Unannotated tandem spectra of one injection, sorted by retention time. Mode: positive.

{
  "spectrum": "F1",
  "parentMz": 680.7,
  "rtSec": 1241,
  "ions": [[424.5,5],[506.7,4],[620.9,4],[624.7,4],[661.8,5],[663.2,15],[663.9,100]]
}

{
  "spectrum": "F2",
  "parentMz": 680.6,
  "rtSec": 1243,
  "ions": [[397.6,5],[423.5,5],[492.7,4],[500.5,4],[505.6,5],[526.6,12],[544.9,5],[621.0,4],[624.5,7],[652.2,4],[662.0,17],[663.2,37],[663.9,100],[680.9,4]]
}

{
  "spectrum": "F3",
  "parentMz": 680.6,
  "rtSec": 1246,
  "ions": [[397.5,5],[423.5,3],[425.7,4],[506.7,4],[539.1,4],[543.7,7],[544.5,5],[567.8,4],[623.6,7],[624.8,5],[662.0,13],[663.0,25],[663.8,100]]
}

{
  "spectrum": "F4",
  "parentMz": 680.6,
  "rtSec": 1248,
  "ions": [[300.2,6],[324.5,7],[397.5,8],[400.9,6],[423.6,6],[524.7,6],[543.9,14],[567.5,6],[624.8,12],[644.9,9],[662.0,21],[663.2,52],[663.9,100],[680.9,23]]
}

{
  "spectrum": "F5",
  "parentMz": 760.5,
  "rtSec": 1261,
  "ions": [[267.0,6],[269.0,24],[285.1,27],[299.0,5],[325.1,3],[355.2,100],[358.9,16],[371.2,87],[373.0,4],[429.3,28],[445.3,16]]
}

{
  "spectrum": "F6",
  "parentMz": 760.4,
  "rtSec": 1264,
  "ions": [[267.1,5],[269.0,26],[285.1,28],[299.2,4],[325.1,4],[355.2,100],[358.9,16],[371.2,87],[373.0,4],[429.2,35],[445.2,14]]
}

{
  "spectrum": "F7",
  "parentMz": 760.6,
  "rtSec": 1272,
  "ions": [[267.1,6],[269.1,26],[285.1,35],[298.9,7],[325.1,4],[341.2,4],[355.2,100],[359.0,14],[371.2,96],[429.2,34],[445.2,18]]
}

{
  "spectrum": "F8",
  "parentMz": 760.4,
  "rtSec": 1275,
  "ions": [[267.1,6],[269.0,22],[285.1,32],[298.8,7],[325.1,5],[341.2,4],[355.2,100],[358.9,15],[371.2,87],[373.0,3],[429.2,32],[445.3,16]]
}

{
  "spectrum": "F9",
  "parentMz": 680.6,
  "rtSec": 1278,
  "ions": [[297.4,20],[397.7,17],[414.3,16],[422.6,18],[426.5,20],[543.7,26],[581.9,16],[604.0,22],[624.6,34],[636.2,20],[662.1,19],[663.0,76],[663.8,100],[680.9,25]]
}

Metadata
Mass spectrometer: LCQ Fleet
Material: PI3 compound
Run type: standard
Title: Penicillium allii
MassIVE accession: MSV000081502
